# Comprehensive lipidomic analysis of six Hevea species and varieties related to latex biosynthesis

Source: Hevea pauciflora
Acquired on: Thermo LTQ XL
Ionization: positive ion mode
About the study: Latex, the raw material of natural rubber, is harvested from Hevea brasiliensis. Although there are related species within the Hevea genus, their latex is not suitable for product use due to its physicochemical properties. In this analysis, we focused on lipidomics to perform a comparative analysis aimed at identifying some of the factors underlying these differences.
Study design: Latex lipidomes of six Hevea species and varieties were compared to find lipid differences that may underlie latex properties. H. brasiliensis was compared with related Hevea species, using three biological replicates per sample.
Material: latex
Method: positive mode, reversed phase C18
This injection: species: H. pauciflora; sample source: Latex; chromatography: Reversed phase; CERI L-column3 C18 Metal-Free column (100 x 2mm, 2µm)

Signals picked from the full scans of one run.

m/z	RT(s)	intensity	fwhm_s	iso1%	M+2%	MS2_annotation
966.7	1523	3.9e6	16	16	3
963.9	1523	4.1e5	13	29	-
964.0	1523	3.4e5	16	35	-
963.9	1523	3.3e5	16	37	-
964.0	1523	3.2e5	13	38	-
964.1	1523	2.7e5	13	45	-
964.0	1523	2.6e5	20	47	-
963.5	1523	2.2e5	16	79	-
963.4	1523	2.0e5	13	87	-
1129.9	1523	1.7e5	16	-	-
963.4	1523	1.7e5	16	95	-
965.0	1523	1.6e5	13	-	-
963.3	1523	1.5e5	13	-	-
965.0	1523	1.5e5	16	-	-
965.1	1523	1.2e5	13	-	-
963.3	1523	1.2e5	16	-	-
963.3	1523	1.2e5	16	-	-
241.2	1523	1.2e5	16	-	-
965.1	1523	1.1e5	16	-	-
963.2	1523	1.0e5	16	-	-
1070.7	1523	1.0e5	24	97	-
963.3	1523	9.9e4	16	-	-
963.0	1523	8.4e4	13	-	-
963.1	1523	8.4e4	16	-	-
1146.6	1523	5.3e4	20	-	-
1043.7	1526	8.6e4	24	82	-
415.2	1526	4.1e4	24	-	-
223.0	1526	2.9e4	32	-	-
922.7	1530	1.5e5	15	-	-
692.6	1530	1.3e5	14	-	-
977.7	1533	1.2e6	18	74	26
883.7	1533	1.5e5	15	75	-
1016.7	1533	4.2e4	15	-	-
963.7	1537	1.1e7	15	-	-
909.7	1537	6.6e5	15	53	20
1022.8	1537	2.8e5	24	72	22
926.7	1537	1.7e5	18	-	-
999.7	1537	1.1e5	15	-	-
305.2	1537	9.2e4	11	-	-
931.7	1537	8.7e4	14	83	-
905.7	1537	7.2e4	15	56	-
928.8	1537	7.0e4	15	-	-
947.7	1537	5.3e4	18	48	-
950.8	1537	2.9e4	14	-	-
1008.8	1541	1.9e6	18	67	-
935.7	1541	9.5e5	11	-	-
1066.8	1541	5.0e4	14	-	-
936.7	1544	1.2e6	11	35	8
952.8	1548	6.2e5	15	64	-
957.7	1548	3.0e5	19	63	21
973.7	1548	2.2e5	15	67	-
627.5	1548	5.8e4	15	46	-
683.6	1552	2.2e4	30	-	-
715.2	1552	1.9e4	31	-	-
855.7	1556	2.7e4	16	-	-
923.7	1556	2.6e4	31	-	-
1003.3	1556	1.2e4	31	-	-
991.8	1564	5.0e5	16	63	22
1036.8	1564	2.8e5	16	80	27
949.7	1564	2.0e5	16	-	-
881.7	1564	9.9e4	16	62	-
1013.7	1564	8.0e4	16	68	-
1029.7	1564	6.5e4	16	-	-
1277.4	1564	5.1e4	12	90	-
898.7	1564	3.7e4	20	-	-
894.8	1564	2.6e4	16	-	-
680.6	1564	2.3e4	26	-	-
919.7	1564	1.4e4	30	-	-
950.7	1568	5.6e5	12	94	-
994.8	1568	5.4e5	12	-	-
945.7	1568	4.6e4	20	-	-
995.8	1572	8.3e5	18	37	9
907.7	1572	3.5e5	15	68	22
971.7	1572	3.4e5	18	64	-
924.8	1572	1.5e5	15	54	-
700.6	1572	1.2e5	15	-	-
937.7	1575	2.9e6	11	10	-
1009.8	1575	1.2e6	14	38	8
935.7	1575	1.0e6	11	54	4
985.7	1575	8.6e5	14	65	-
966.8	1575	8.3e5	14	65	24
655.5	1575	5.9e5	14	-	-
1001.7	1575	5.7e5	14	66	-
291.2	1575	4.6e5	11	-	-
663.5	1575	4.2e5	22	-	-
656.5	1575	4.1e5	14	8	-
292.2	1575	1.8e5	14	-	-
641.5	1575	5.1e4	14	33	-
1010.5	1575	4.5e4	22	-	-
1258.6	1575	4.3e4	26	-	-
497.2	1575	2.8e4	22	-	-
720.6	1575	2.2e4	26	-	-
1056.7	1575	1.5e4	23	-	-
982.8	1579	2.4e6	11	66	24
911.7	1579	1.2e6	18	67	19
694.6	1579	7.8e5	18	46	13
684.6	1579	6.8e5	22	-	-
413.3	1579	5.7e5	22	26	4
700.6	1579	5.6e5	18	48	8
928.8	1579	3.7e5	18	58	18
677.6	1579	3.1e5	18	52	15
417.3	1579	1.7e5	18	30	-
933.7	1579	1.5e5	18	72	-
457.4	1579	1.1e5	18	27	-
203.1	1579	8.3e4	22	-	-
699.6	1579	7.5e4	18	-	-
721.6	1579	5.6e4	22	52	-
431.3	1579	5.4e4	18	-	-
715.5	1579	5.1e4	14	-	-
1129.9	1579	3.6e4	22	-	-
1106.7	1579	3.0e4	14	-	-
686.6	1579	2.8e4	22	-	-
714.6	1579	2.7e4	22	-	-
553.5	1579	2.7e4	22	-	-
686.6	1579	2.1e4	22	-	-
1146.6	1579	1.4e4	26	-	-
401.1	1579	1.2e4	58	-	-
982.8	1582	2.4e6	26	68	24
954.8	1582	1.9e6	18	75	-
939.8	1582	1.4e6	18	24	4
959.7	1582	8.2e5	18	63	21
975.7	1582	5.2e5	18	60	30
722.6	1582	4.5e5	18	53	20
728.7	1582	4.0e5	26	51	10
629.5	1582	2.0e5	18	41	-
705.6	1582	1.5e5	22	49	-
485.4	1582	7.8e4	14	-	-
471.4	1582	6.8e4	14	38	-
1040.8	1582	4.9e4	22	-	-
265.3	1582	4.6e4	14	-	-
1044.7	1582	3.7e4	14	-	-
603.5	1582	3.6e4	18	-	-
1017.7	1582	3.6e4	11	-	-
937.7	1586	4.0e6	11	31	-
1351.4	1590	4.8e4	20	103	-
895.7	1590	3.8e4	15	-	-
1350.4	1590	3.4e4	12	-	-
870.8	1590	2.8e4	19	79	-
837.7	1590	2.6e4	15	-	-
896.8	1594	1.0e5	16	57	-
857.7	1594	3.3e4	12	-	-
1342.4	1594	1.6e4	16	-	-
762.3	1594	1.0e4	39	-	-
736.7	1598	8.1e4	16	-	-
708.6	1598	7.1e4	16	-	-
997.8	1598	7.0e4	36	39	-
431.4	1598	6.3e4	16	-	-
905.7	1598	3.2e4	20	61	-
691.6	1598	3.0e4	16	63	-
1066.9	1598	2.8e4	27	64	-
1071.8	1598	1.7e4	16	-	-
1095.9	1598	1.1e4	20	-	-
990.7	1598	9.2e3	20	-	-
910.8	1601	5.4e5	20	33	-
926.8	1601	3.2e5	20	67	-	C58H104NO7+
883.7	1601	2.2e5	20	66	-
931.7	1601	1.4e5	20	54	-
947.7	1601	9.8e4	20	53	-
900.8	1601	7.9e4	20	50	-
925.7	1601	5.8e4	20	-	-
627.5	1601	2.8e4	16	-	-
921.7	1601	2.6e4	42	-	-
974.7	1601	1.4e4	20	-	-
601.5	1606	2.0e4	20	-	-
715.2	1606	2.0e4	55	53	-
940.7	1610	1.7e5	16	-	-
977.8	1610	9.9e3	23	-	-
1010.8	1614	2.7e5	23	65	14
1425.4	1614	4.8e4	16	96	-
1424.4	1614	3.1e4	19	-	-
846.8	1614	2.2e4	16	-	-
940.8	1617	4.3e6	15	35	8
984.8	1617	2.8e6	15	54	24
957.8	1617	1.4e6	19	35	8
961.7	1617	7.2e5	19	61	20
965.8	1617	6.9e5	15	59	22
977.7	1617	5.0e5	19	65	28
291.2	1617	2.0e5	19	20	-
631.5	1617	2.0e5	19	36	-
970.8	1617	1.3e5	19	71	-
655.5	1617	8.2e4	19	57	-
987.8	1617	6.7e4	15	64	-
935.8	1617	4.8e4	27	46	-
939.9	1617	4.4e4	11	-	-
1003.7	1617	4.3e4	15	80	-
939.9	1617	3.5e4	15	-	-
1416.4	1617	2.3e4	15	-	-
1019.7	1617	2.3e4	19	-	-
234.9	1617	1.9e4	15	-	-
575.5	1617	1.9e4	27	-	-
722.6	1621	3.5e5	12	52	15	C48H84NO3+
1042.9	1621	1.2e5	15	73	-
872.8	1621	8.9e4	19	72	-
499.4	1621	2.6e4	23	-	-
601.5	1621	1.9e4	23	-	-
1423.1	1621	1.2e4	27	-	-
939.8	1625	2.7e6	15	-	-
923.8	1625	2.5e5	12	47	-
750.7	1625	2.4e5	15	52	-
898.8	1625	1.9e5	23	61	-
